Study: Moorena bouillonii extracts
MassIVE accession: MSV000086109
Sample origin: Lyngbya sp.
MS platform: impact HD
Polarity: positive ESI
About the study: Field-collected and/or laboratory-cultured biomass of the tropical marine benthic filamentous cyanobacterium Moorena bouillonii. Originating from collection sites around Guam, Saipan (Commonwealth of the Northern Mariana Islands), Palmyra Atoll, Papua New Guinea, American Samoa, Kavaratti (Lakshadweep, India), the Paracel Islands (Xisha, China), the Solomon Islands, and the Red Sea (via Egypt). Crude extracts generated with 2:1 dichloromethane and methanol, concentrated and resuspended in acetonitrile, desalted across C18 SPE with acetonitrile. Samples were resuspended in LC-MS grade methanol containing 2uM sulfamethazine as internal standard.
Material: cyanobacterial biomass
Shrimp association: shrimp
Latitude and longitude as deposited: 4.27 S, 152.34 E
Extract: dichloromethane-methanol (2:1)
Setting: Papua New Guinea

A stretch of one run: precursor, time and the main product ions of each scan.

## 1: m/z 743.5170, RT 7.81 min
Peak m/z:
533.3549, 599.4059, 600.4123, 601.4198, 625.4708, 667.4697, 668.4777, 669.4796, 685.4839, 686.4899, 695.5363, 696.5399, 725.5060, 726.5073, 740.5270, 740.6047, 740.7314, 741.5132, 741.5784, 741.6682, 741.7333, 743.5107
I(rel):
369, 890, 618, 471, 445, 3430, 1588, 456, 587, 610, 1632, 668, 2148, 1216, 393, 493, 1481, 1072, 660, 723, 600, 9999

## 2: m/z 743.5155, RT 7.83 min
Peak m/z:
533.3569, 557.3922, 599.4055, 601.4305, 617.4224, 667.4711, 668.4737, 685.4818, 686.4833, 695.5379, 696.5386, 725.5034, 726.5065, 727.5156, 740.5341, 740.6194, 740.6695, 740.7331, 741.5048, 741.6054, 741.7330, 743.5103
I(rel):
460, 307, 903, 528, 432, 2322, 1304, 638, 281, 1782, 1149, 2058, 1302, 438, 307, 362, 300, 1061, 612, 493, 535, 9999

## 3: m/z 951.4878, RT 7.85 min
Peak m/z:
611.1638, 612.1714, 613.1656, 614.1668, 615.1772, 670.1816, 671.1862, 672.1835, 673.1848, 674.1889, 675.1918, 870.5701, 871.5806, 949.4891, 951.4896
I(rel):
4907, 2104, 4157, 1396, 370, 3559, 9760, 6669, 9999, 3796, 915, 920, 841, 6430, 8900

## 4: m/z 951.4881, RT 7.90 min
Peak m/z:
592.2858, 593.2849, 611.1645, 612.1675, 613.1652, 614.1672, 639.1629, 670.1833, 671.1882, 672.1866, 673.1848, 674.1886, 675.1997, 870.5800, 871.5743, 949.4887, 951.4872
I(rel):
359, 380, 5737, 2213, 4938, 1998, 359, 3591, 9999, 6215, 9296, 3925, 1174, 1079, 934, 7314, 9223

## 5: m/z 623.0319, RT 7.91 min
Peak m/z:
287.9359, 289.9318, 311.9380, 329.9483, 331.9440, 351.9528, 393.9651, 413.9713, 415.9648, 455.9854, 457.9771, 475.9899, 477.9870, 478.9848, 540.0047, 541.0065, 553.3220, 554.3242, 558.0160, 620.6163, 621.5075, 623.0327
I(rel):
365, 525, 407, 504, 898, 762, 1953, 1150, 1109, 1406, 581, 1710, 3178, 400, 8956, 854, 2758, 960, 2574, 416, 405, 9999

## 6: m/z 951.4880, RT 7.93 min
Peak m/z:
592.2779, 611.1640, 612.1731, 613.1656, 614.1686, 615.1719, 670.1828, 671.1855, 672.1860, 673.1866, 674.1907, 675.1965, 870.5667, 871.5659, 871.6151, 949.4904, 951.4861
I(rel):
415, 6606, 1910, 5375, 2352, 426, 3701, 9999, 4682, 7641, 3276, 789, 1277, 774, 478, 6957, 8573

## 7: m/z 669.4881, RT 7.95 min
Peak m/z:
105.0415, 181.0622, 209.0631, 219.1543, 237.1000, 248.1871, 283.2529, 284.2556, 295.1378, 311.2837, 312.2873, 394.2465, 395.2847, 585.5611, 650.5541, 666.5395, 666.6213, 667.2900, 667.5021, 667.5629, 667.6613, 669.4863
I(rel):
206, 218, 201, 215, 208, 230, 1909, 414, 230, 2837, 465, 448, 250, 465, 294, 871, 286, 250, 215, 556, 328, 9999

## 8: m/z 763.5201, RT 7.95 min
Peak m/z:
101.0419, 102.0435, 102.1009, 105.0445, 181.0605, 461.3151, 725.5180, 760.6052, 760.7028, 761.5057, 761.5852, 761.7082
I(rel):
9999, 470, 360, 495, 485, 345, 375, 1045, 2209, 1420, 890, 1495

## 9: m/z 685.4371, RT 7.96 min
Peak m/z:
684.6646, 685.4370, 685.6677
I(rel):
100, 9999, 62

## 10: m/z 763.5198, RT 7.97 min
Peak m/z:
101.0422, 102.0455, 123.0143, 161.1093, 195.0791, 443.2230, 727.5297, 745.5230, 760.5399, 760.6039, 760.6929, 761.3770, 761.5158, 761.6138, 761.7061
I(rel):
9999, 980, 204, 292, 248, 207, 245, 207, 225, 365, 1313, 309, 645, 411, 1152

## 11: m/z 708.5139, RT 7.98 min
Peak m/z:
311.2819, 335.1890, 439.1944, 495.2639, 496.2649, 497.2721, 551.3274, 552.3298, 553.3340, 607.3915, 608.3934, 609.3989, 663.4551, 664.4593, 665.4584, 705.3848, 705.5098, 705.6042, 705.7069, 706.6087, 706.6616, 708.5104
I(rel):
411, 357, 1404, 6865, 2695, 508, 8061, 3989, 1249, 9999, 3574, 857, 6142, 3176, 624, 582, 554, 589, 388, 337, 419, 1368

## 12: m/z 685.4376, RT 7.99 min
Peak m/z:
684.6675, 685.4365
I(rel):
64, 9999
